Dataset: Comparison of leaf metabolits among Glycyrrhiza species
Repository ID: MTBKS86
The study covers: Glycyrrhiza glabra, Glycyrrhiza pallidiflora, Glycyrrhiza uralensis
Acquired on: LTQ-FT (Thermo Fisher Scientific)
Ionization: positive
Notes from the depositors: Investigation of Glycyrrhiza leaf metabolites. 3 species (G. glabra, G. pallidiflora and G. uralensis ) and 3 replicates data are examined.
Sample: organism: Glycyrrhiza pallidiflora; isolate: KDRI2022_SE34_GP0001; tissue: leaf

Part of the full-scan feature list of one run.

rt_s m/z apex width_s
1275 387.093 2.2e4 10
1277 357.082 4.8e4 16
1277 374.108 4.4e4 18
1277 823.264 2.2e4 17
1277 484.087 1.9e4 9
1279 235.181 8.8e4 6
1279 379.039 3.0e4 7
1281 271.188 2.1e4 8
1285 387.163 3.1e4 7
1288 747.233 4.8e4 9
1288 382.207 4.2e4 12
1288 742.277 3.0e4 9
1290 387.126 6.3e4 6
1290 380.032 5.6e4 6
1290 759.327 5.4e4 8
1290 377.042 4.6e4 56
1290 386.192 3.4e4 9
1290 379.039 3.2e4 28
1290 453.128 2.9e4 8
1290 754.372 2.8e4 9
1291 391.147 3.0e4 11
1293 235.181 1.0e5 7
1293 799.395 3.1e4 9
1293 610.275 1.9e4 29
1293 794.440 1.8e4 12
1293 469.354 1.8e4 17
1295 382.171 9.0e4 14
1295 573.252 4.5e4 10
1295 568.297 3.9e4 12
1295 409.232 3.6e4 13
1295 409.249 2.4e4 10
1298 391.232 2.6e4 8
1298 382.161 1.9e4 17
1300 289.569 3.7e4 11
1300 839.463 2.8e4 13
1300 331.102 2.4e4 13
1301 1009.369 7.5e4 11
1301 431.213 4.1e4 14
1301 387.116 3.3e4 19
1301 370.592 2.3e4 23
1301 513.170 2.0e4 9
1301 493.196 1.9e4 13
1301 347.134 1.9e4 17
1303 987.388 9.8e4 10
1303 308.001 6.3e4 12
1303 391.233 6.1e4 9
1303 817.481 5.4e4 7
1303 373.213 5.0e4 12
1303 834.507 4.6e4 9
1303 373.219 3.5e4 12
1303 431.220 3.3e4 14
1303 318.118 2.8e4 7
1303 426.270 2.7e4 6
1303 229.180 2.6e4 9
1303 987.363 2.0e4 9
1303 987.324 2.0e4 9
1303 1004.347 2.0e4 10
1304 731.311 6.7e4 9
1304 726.355 3.2e4 9
1304 429.209 2.3e4 6
1304 405.212 2.0e4 6
1305 346.150 4.0e4 9
1305 832.491 2.5e4 7
1305 787.301 1.9e4 10
1305 271.188 1.8e4 10
1307 235.181 1.0e5 32
1308 729.295 4.4e4 9
1308 424.254 3.8e4 10
1308 813.450 3.6e4 9
1308 835.431 3.3e4 9
1308 780.330 2.9e4 9
1308 724.340 2.7e4 10
1308 323.067 2.6e4 19
1308 389.217 2.1e4 6
1308 351.105 2.0e4 12
1310 1002.398 7.2e4 12
1310 512.162 2.6e4 10
1311 380.032 5.7e4 11
1311 924.293 4.8e4 12
1311 1007.354 4.3e4 12
1311 985.372 3.3e4 10
1311 492.227 2.4e4 17
1311 929.249 2.1e4 13
1313 318.119 5.0e4 16
1313 623.159 4.0e4 16
1313 459.094 2.6e4 14
1313 1187.425 1.9e4 27
1314 901.218 7.1e4 16
1316 601.132 9.9e4 17
1316 896.262 6.9e4 16
1316 289.569 6.8e4 20
1316 598.124 4.8e4 9
1316 271.188 3.2e4 14
1316 289.578 3.1e4 25
1316 601.108 2.3e4 13
1316 311.995 1.9e4 13
1317 289.575 4.8e4 26
1317 1179.276 4.0e4 13
1317 289.573 2.9e4 17
1318 308.001 6.5e4 14
